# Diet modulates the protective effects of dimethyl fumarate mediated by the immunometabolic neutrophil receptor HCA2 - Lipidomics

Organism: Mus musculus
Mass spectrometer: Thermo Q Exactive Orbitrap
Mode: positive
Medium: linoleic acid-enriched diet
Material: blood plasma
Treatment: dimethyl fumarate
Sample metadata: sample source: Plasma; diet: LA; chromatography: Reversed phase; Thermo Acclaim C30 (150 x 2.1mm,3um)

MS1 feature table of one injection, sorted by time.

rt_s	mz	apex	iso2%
716	817.591	7.0e5	-
716	1195.894	6.6e5	-
718	1580.198	5.8e6	65
718	742.573	5.7e6	-
718	835.099	2.2e6	-
718	1614.701	1.5e6	-
718	613.557	1.3e6	-
718	806.651	1.2e6	-
718	1246.907	9.3e5	-
718	1220.904	7.1e5	-
718	1194.391	7.1e5	-
718	1343.384	5.5e5	-
722	970.574	2.3e6	-
722	771.639	1.5e6	-
722	919.575	1.3e6	-
722	754.575	1.2e6	-
722	916.601	1.0e6	-
722	1468.889	9.0e5	-
725	846.598	7.2e6	-
725	724.608	5.1e5	-
728	876.569	2.4e6	-
728	563.465	1.7e6	-
728	1038.561	1.0e6	-
728	1375.075	1.0e6	40
728	827.665	7.1e5	-
728	861.686	6.3e5	-
728	900.570	4.6e5	-
728	1747.169	3.7e5	-
728	1725.189	3.6e5	-
728	676.529	2.9e5	-
728	804.592	2.8e5	-
731	794.571	5.4e6	-
731	914.585	1.8e6	-
731	833.586	1.4e6	-
731	653.550	1.3e6	-
731	780.552	8.6e5	-
731	944.557	2.9e5	-
731	1514.158	2.8e5	-
734	589.481	7.5e6	-
734	631.567	7.2e6	11
734	770.570	4.6e6	15
734	702.545	3.1e6	-
734	908.623	2.4e6	-
734	913.578	1.8e6	-
734	549.488	1.6e6	-
734	1401.091	1.5e6	39
734	639.497	1.0e6	-
734	584.526	1.0e6	-
734	792.553	8.2e5	-
734	807.573	7.4e5	-
734	724.527	6.0e5	-
734	634.541	4.0e5	-
736	778.576	8.9e6	13
736	665.513	6.0e6	-
736	958.690	4.1e6	-
736	844.619	3.0e6	-
736	637.556	1.9e6	-
736	660.558	1.9e6	-
736	643.531	7.5e5	-
739	890.587	2.8e6	-
739	850.631	2.4e6	-
739	928.602	2.4e6	-
739	615.496	1.8e6	-
739	728.560	1.4e6	-
739	1477.123	9.8e5	-
742	1672.222	5.9e6	56
742	1634.210	5.8e6	105
742	1630.213	3.0e6	-
742	984.706	2.9e6	29
742	1639.242	2.4e6	-
742	1590.183	2.1e6	37
742	1427.105	2.0e6	61
742	575.504	2.0e6	-
742	1232.904	1.9e6	-
742	1660.224	1.9e6	-
742	865.649	1.7e6	-
742	1253.412	1.6e6	-
742	1819.300	1.2e6	-
742	605.550	1.1e6	-
742	1772.307	1.1e6	-
742	1627.678	8.7e5	-
742	1607.211	8.4e5	-
746	1564.167	8.5e6	48
746	1608.229	8.4e6	58
746	2294.511	6.3e6	-
746	1635.714	3.6e6	-
746	1796.313	2.8e6	-
746	1575.545	2.8e6	-
746	824.106	2.7e6	-
746	813.722	2.4e6	-
746	1465.896	1.6e6	-
746	610.541	1.6e6	-
746	611.541	1.5e6	-
746	1587.155	1.5e6	-
746	1558.213	1.5e6	-
746	1618.181	1.4e6	-
746	1640.708	1.2e6	-
746	1660.720	1.2e6	-
746	1595.179	1.2e6	-
746	775.524	1.0e6	-
746	1181.235	9.1e5	-
746	870.668	7.9e5	-
746	888.647	7.0e5	-
750	1240.402	9.7e6	-
750	766.610	7.8e6	12
750	1646.708	5.9e6	29
750	1280.378	1.9e6	-
750	812.470	1.6e6	-
750	1234.404	1.6e6	-
750	1680.702	1.6e6	-
750	1274.397	1.4e6	-
750	871.665	1.4e6	-
750	1665.188	1.1e6	-
750	1638.710	1.0e6	-
750	1170.244	8.4e5	-
754	600.520	8.5e6	-
754	1597.269	5.5e6	-
754	850.571	4.3e6	51
754	605.475	3.8e6	-
754	835.097	3.2e6	-
754	848.650	2.7e6	-
754	1714.194	2.6e6	56
754	1228.408	2.1e6	-
754	1633.225	1.9e6	-
754	1634.711	1.1e6	-
758	862.630	6.0e6	-
758	1596.180	5.4e6	-
761	1478.870	1.0e7	-
761	781.621	8.9e6	-
761	820.620	3.4e6	-
761	1546.175	1.9e6	-
761	804.629	1.8e6	-
761	716.597	1.5e6	-
761	1691.198	7.5e5	-
764	1572.188	8.9e6	-
764	1611.719	6.1e6	-
764	1547.252	5.7e6	38
764	1191.895	4.2e6	-
764	1585.704	3.9e6	-
764	1216.904	3.0e6	-
764	1560.225	2.7e6	-
764	1584.218	2.7e6	-
764	1595.704	1.1e6	-
768	788.736	5.9e6	-
768	2373.817	5.6e6	-
768	1600.718	5.2e6	-
768	1980.004	5.1e6	-
768	1980.504	4.7e6	-
768	2245.496	3.5e6	-
768	1573.271	2.7e6	-
768	2410.827	2.6e6	-
768	1990.009	2.5e6	-
768	788.033	2.2e6	-
768	2022.993	1.0e6	-
768	602.524	8.8e5	-
770	2376.330	1.1e7	-
770	1992.010	1.1e7	-
770	1587.214	8.8e6	-
770	2363.830	8.2e6	-
770	754.573	6.2e6	-
770	2366.845	6.0e6	-
770	2781.128	5.5e6	-
770	1542.182	5.4e6	61
770	850.631	5.2e6	19
770	2780.625	4.5e6	-
770	2364.341	4.1e6	-
770	1577.014	4.1e6	-
770	1970.024	3.8e6	-
770	1576.440	3.5e6	-
770	1984.522	2.9e6	-
770	728.560	2.7e6	-
770	1989.498	2.6e6	62
770	613.556	2.6e6	-
770	394.051	2.1e6	-
770	2383.816	2.0e6	-
770	2759.639	2.0e6	-
770	265.199	2.0e6	-
770	394.301	1.8e6	-
770	2372.323	1.8e6	-
770	789.373	1.8e6	-
770	2124.957	1.7e6	-
770	636.556	1.7e6	-
774	1193.412	8.7e6	-
774	2390.830	2.4e6	-
774	1614.244	2.4e6	-
774	2412.831	1.9e6	-
774	788.434	1.6e6	-
774	2394.820	1.2e6	-
777	770.570	5.7e6	-
777	1603.688	5.3e6	-
777	1558.177	4.2e6	-
777	799.607	3.9e6	-
777	990.704	3.7e6	-
777	2397.847	3.5e6	-
777	629.551	2.6e6	-
777	2003.531	2.2e6	-
777	1612.719	1.9e6	-
777	2454.809	1.6e6	-
777	2420.300	1.4e6	-
777	2023.494	1.2e6	-
